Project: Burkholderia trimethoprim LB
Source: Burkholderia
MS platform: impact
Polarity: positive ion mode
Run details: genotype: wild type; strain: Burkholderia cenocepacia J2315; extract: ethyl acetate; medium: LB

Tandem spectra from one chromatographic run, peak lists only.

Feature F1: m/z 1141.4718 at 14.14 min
BEGIN PEAKS
(1141.465,100)
END PEAKS

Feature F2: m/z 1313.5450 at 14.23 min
BEGIN PEAKS
(1313.542,100)
(155.071,3)
END PEAKS

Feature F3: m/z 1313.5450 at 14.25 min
BEGIN PEAKS
(1313.544,100)
(155.070,3)
END PEAKS

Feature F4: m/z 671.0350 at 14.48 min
BEGIN PEAKS
(261.007,100)
(199.025,24)
(227.019,22)
(301.980,17)
(263.004,11)
(262.010,11)
(302.986,11)
(411.032,10)
(286.955,9)
(245.984,7)
(211.996,6)
(213.003,4)
(200.029,4)
END PEAKS

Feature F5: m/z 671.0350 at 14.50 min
BEGIN PEAKS
(261.007,100)
(199.025,25)
(227.020,24)
(301.980,18)
(262.011,12)
(263.003,12)
(302.987,10)
(286.955,7)
(211.995,7)
(245.985,7)
(411.031,6)
(228.024,5)
END PEAKS

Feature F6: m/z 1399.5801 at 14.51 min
BEGIN PEAKS
(1399.577,100)
(155.070,3)
END PEAKS

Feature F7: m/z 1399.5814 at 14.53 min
BEGIN PEAKS
(1399.574,100)
(155.070,2)
END PEAKS

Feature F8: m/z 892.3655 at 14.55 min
BEGIN PEAKS
(892.361,100)
(889.862,21)
(890.373,16)
(155.070,13)
(889.354,10)
(69.033,5)
END PEAKS

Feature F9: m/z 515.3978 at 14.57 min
BEGIN PEAKS
(350.258,100)
(515.395,47)
(231.143,41)
(350.760,39)
(112.028,29)
(223.048,24)
(295.195,22)
(387.242,17)
(351.261,15)
(313.205,15)
(131.001,13)
(331.215,8)
(240.148,7)
(85.101,6)
(81.070,4)
END PEAKS

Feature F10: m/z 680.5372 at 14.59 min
BEGIN PEAKS
(353.266,100)
(350.258,78)
(515.396,37)
(350.759,33)
(515.898,23)
(354.270,16)
(231.143,13)
(516.399,8)
(351.261,8)
(115.086,7)
(351.300,3)
(369.312,3)
END PEAKS

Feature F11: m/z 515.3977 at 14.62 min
BEGIN PEAKS
(350.257,100)
(231.143,41)
(350.759,40)
(515.395,35)
(112.028,26)
(223.049,21)
(387.242,18)
(295.194,18)
(131.001,14)
(313.205,14)
(351.260,9)
(331.215,6)
(95.085,6)
(240.149,6)
(85.101,5)
(313.273,4)
(71.085,4)
(296.197,3)
(388.245,3)
(185.123,3)
END PEAKS

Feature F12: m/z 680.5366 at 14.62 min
BEGIN PEAKS
(353.266,100)
(350.257,80)
(515.395,34)
(350.759,33)
(515.897,23)
(354.269,17)
(231.143,12)
(516.398,8)
(351.260,8)
(115.086,6)
END PEAKS

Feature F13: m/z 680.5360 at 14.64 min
BEGIN PEAKS
(353.266,100)
(350.258,78)
(350.759,34)
(515.396,34)
(515.897,21)
(354.270,18)
(231.143,12)
(351.261,7)
(516.399,7)
(115.086,5)
END PEAKS

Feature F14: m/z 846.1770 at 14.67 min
BEGIN PEAKS
(350.258,100)
(350.760,42)
(515.396,36)
(515.898,22)
(351.261,10)
(516.398,8)
END PEAKS

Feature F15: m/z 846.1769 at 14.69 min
BEGIN PEAKS
(350.257,100)
(350.759,42)
(515.396,39)
(515.897,28)
(351.260,11)
(516.399,10)
(516.901,3)
END PEAKS

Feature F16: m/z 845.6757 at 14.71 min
BEGIN PEAKS
(350.257,100)
(350.759,45)
(515.395,44)
(515.896,27)
(351.261,9)
(516.399,8)
END PEAKS

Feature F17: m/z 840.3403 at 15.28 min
BEGIN PEAKS
(840.338,100)
(837.835,13)
(155.071,13)
(838.346,10)
(837.330,7)
(69.033,7)
(367.137,6)
(281.099,5)
END PEAKS

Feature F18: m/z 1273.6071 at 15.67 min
BEGIN PEAKS
(637.305,100)
(1273.603,43)
(638.309,34)
(581.243,15)
(639.312,7)
(582.246,4)
END PEAKS

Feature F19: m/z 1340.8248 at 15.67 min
BEGIN PEAKS
(563.504,100)
(704.521,42)
(564.507,37)
(1340.820,23)
(705.525,17)
(565.510,6)
(706.527,4)
(294.279,3)
END PEAKS

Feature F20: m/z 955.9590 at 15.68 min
BEGIN PEAKS
(637.305,100)
(638.308,37)
(581.243,30)
(582.246,10)
(639.312,8)
END PEAKS

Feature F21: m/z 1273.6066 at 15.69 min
BEGIN PEAKS
(637.306,100)
(638.309,34)
(1273.605,32)
(581.243,14)
(639.312,7)
(582.247,4)
END PEAKS

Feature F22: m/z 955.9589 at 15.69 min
BEGIN PEAKS
(637.306,100)
(638.309,37)
(581.243,30)
(582.247,9)
(639.312,8)
END PEAKS

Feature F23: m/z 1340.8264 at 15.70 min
BEGIN PEAKS
(563.504,100)
(704.522,42)
(564.507,40)
(1340.821,25)
(705.526,18)
(565.511,7)
(706.530,4)
(294.280,3)
END PEAKS

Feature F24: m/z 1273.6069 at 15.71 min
BEGIN PEAKS
(637.307,100)
(638.311,40)
(1273.607,29)
(581.245,17)
(639.314,8)
(582.248,5)
END PEAKS

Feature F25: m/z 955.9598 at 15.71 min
BEGIN PEAKS
(637.307,100)
(638.310,37)
(581.244,31)
(582.248,9)
(639.314,8)
END PEAKS

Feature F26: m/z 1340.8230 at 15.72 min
BEGIN PEAKS
(563.505,100)
(704.524,43)
(564.508,39)
(1340.824,24)
(705.526,18)
(565.512,6)
(706.530,3)
(294.280,3)
END PEAKS

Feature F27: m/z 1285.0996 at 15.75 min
BEGIN PEAKS
(637.306,100)
(659.289,61)
(1273.605,45)
(638.310,34)
(1274.608,32)
(1285.097,26)
(660.293,18)
(966.944,12)
(1275.609,11)
(966.445,10)
(967.448,9)
(581.243,9)
(639.315,6)
(1276.615,5)
(661.295,4)
(582.251,4)
(974.430,3)
END PEAKS

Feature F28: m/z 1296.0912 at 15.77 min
BEGIN PEAKS
(659.287,100)
(660.291,36)
(1296.087,34)
(977.938,15)
(977.438,14)
(1293.587,12)
(1293.082,9)
(978.438,8)
(637.306,8)
(1294.091,8)
(661.294,7)
(1292.577,5)
(1294.589,5)
(978.943,4)
(638.310,4)
(975.457,4)
(659.789,3)
END PEAKS

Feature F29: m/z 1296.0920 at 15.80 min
BEGIN PEAKS
(659.287,100)
(660.290,35)
(1296.087,32)
(977.937,14)
(977.436,14)
(1293.583,14)
(1293.077,11)
(978.437,10)
(1294.088,9)
(1292.576,7)
(661.293,6)
(637.305,6)
(1294.590,4)
(975.456,4)
(978.937,4)
(974.424,3)
END PEAKS

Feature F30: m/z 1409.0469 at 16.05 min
BEGIN PEAKS
(563.503,100)
(1409.043,39)
(564.508,38)
(704.523,10)
(565.510,8)
(705.523,4)
END PEAKS

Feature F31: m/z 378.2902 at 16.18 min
BEGIN PEAKS
(378.289,100)
(131.002,28)
(323.226,22)
(341.236,19)
(112.028,19)
(223.049,11)
(359.249,9)
(95.085,8)
(149.012,7)
(267.266,6)
END PEAKS

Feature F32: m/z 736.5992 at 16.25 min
BEGIN PEAKS
(381.298,100)
(378.290,37)
(382.301,19)
(557.443,18)
(378.791,16)
(557.945,13)
(558.446,5)
(245.158,5)
(379.293,5)
(563.504,4)
END PEAKS

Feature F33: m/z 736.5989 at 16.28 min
BEGIN PEAKS
(381.299,100)
(378.290,28)
(382.303,19)
(557.444,16)
(378.792,12)
(557.945,12)
(563.505,4)
(558.446,4)
(245.159,3)
(379.294,3)
END PEAKS

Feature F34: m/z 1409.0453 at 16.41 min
BEGIN PEAKS
(563.504,100)
(564.507,39)
(1409.043,38)
(704.522,10)
(565.510,8)
(705.525,4)
END PEAKS

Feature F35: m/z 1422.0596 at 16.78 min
BEGIN PEAKS
(563.504,100)
(1422.057,48)
(564.507,36)
(718.538,27)
(719.542,10)
(565.511,8)
(156.042,5)
END PEAKS

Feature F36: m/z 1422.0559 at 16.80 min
BEGIN PEAKS
(563.503,100)
(1422.052,44)
(564.506,35)
(718.538,26)
(719.541,9)
(565.508,5)
END PEAKS

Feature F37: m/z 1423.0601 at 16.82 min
BEGIN PEAKS
(563.504,100)
(564.507,39)
(1423.056,38)
(718.540,25)
(719.542,10)
(565.511,7)
(156.041,3)
END PEAKS

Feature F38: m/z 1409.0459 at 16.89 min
BEGIN PEAKS
(563.504,100)
(564.507,40)
(1409.043,37)
(704.524,11)
(565.512,8)
(705.528,4)
END PEAKS

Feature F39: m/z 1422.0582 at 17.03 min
BEGIN PEAKS
(563.502,100)
(1422.049,43)
(564.506,35)
(718.536,24)
(719.538,10)
(565.510,6)
(156.043,3)
END PEAKS

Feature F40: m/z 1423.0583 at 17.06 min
BEGIN PEAKS
(563.503,100)
(1423.056,43)
(564.507,41)
(718.539,23)
(719.540,10)
(565.510,8)
(156.042,3)
END PEAKS

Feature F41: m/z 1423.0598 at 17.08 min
BEGIN PEAKS
(563.504,100)
(1423.054,40)
(564.506,35)
(718.537,24)
(719.540,10)
(565.509,6)
END PEAKS

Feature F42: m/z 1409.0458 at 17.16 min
BEGIN PEAKS
(563.504,100)
(564.507,41)
(1409.042,37)
(704.524,10)
(565.511,8)
(705.528,4)
(294.280,3)
END PEAKS

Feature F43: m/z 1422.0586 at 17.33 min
BEGIN PEAKS
(563.504,100)
(1422.055,61)
(564.507,38)
(718.539,23)
(719.542,9)
(565.512,6)
(156.042,5)
END PEAKS

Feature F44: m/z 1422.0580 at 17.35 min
BEGIN PEAKS
(563.504,100)
(1422.055,57)
(564.508,35)
(718.538,26)
(719.542,10)
(565.511,7)
(156.042,5)
END PEAKS

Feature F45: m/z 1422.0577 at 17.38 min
BEGIN PEAKS
(563.504,100)
(1422.053,54)
(564.507,35)
(718.538,26)
(719.540,10)
(565.510,5)
(156.042,4)
END PEAKS

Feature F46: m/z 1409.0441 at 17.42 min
BEGIN PEAKS
(563.503,100)
(564.507,37)
(1409.040,37)
(704.522,10)
(565.509,7)
(705.526,5)
END PEAKS

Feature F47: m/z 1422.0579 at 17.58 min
BEGIN PEAKS
(563.504,100)
(1422.054,49)
(564.506,34)
(718.537,24)
(719.541,10)
(565.509,6)
(156.043,3)
END PEAKS

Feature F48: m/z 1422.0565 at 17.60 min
BEGIN PEAKS
(563.503,100)
(1422.053,50)
(564.507,37)
(718.537,25)
(719.543,13)
(565.508,6)
(156.041,4)
END PEAKS

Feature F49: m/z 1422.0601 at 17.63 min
BEGIN PEAKS
(563.503,100)
(1422.054,50)
(564.507,36)
(718.539,25)
(719.540,9)
(565.510,7)
(156.041,4)
END PEAKS

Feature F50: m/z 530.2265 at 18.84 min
BEGIN PEAKS
(303.995,100)
(304.997,16)
(256.999,15)
(305.992,12)
(271.014,7)
(288.970,6)
END PEAKS

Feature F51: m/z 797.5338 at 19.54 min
BEGIN PEAKS
(195.003,100)
(797.528,52)
END PEAKS

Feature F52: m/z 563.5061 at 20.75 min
BEGIN PEAKS
(563.501,100)
(95.085,19)
(81.070,15)
(83.085,15)
(109.101,12)
(85.101,12)
(97.101,7)
(71.085,6)
(282.280,6)
(93.070,6)
(69.071,6)
(123.116,5)
END PEAKS

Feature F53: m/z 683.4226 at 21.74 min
BEGIN PEAKS
(683.419,100)
(373.283,14)
(115.086,12)
(681.574,9)
(116.071,5)
END PEAKS

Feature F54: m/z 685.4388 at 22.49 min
BEGIN PEAKS
(685.436,100)
(115.086,11)
(683.583,5)
(682.580,5)
(116.070,3)
(70.065,3)
END PEAKS
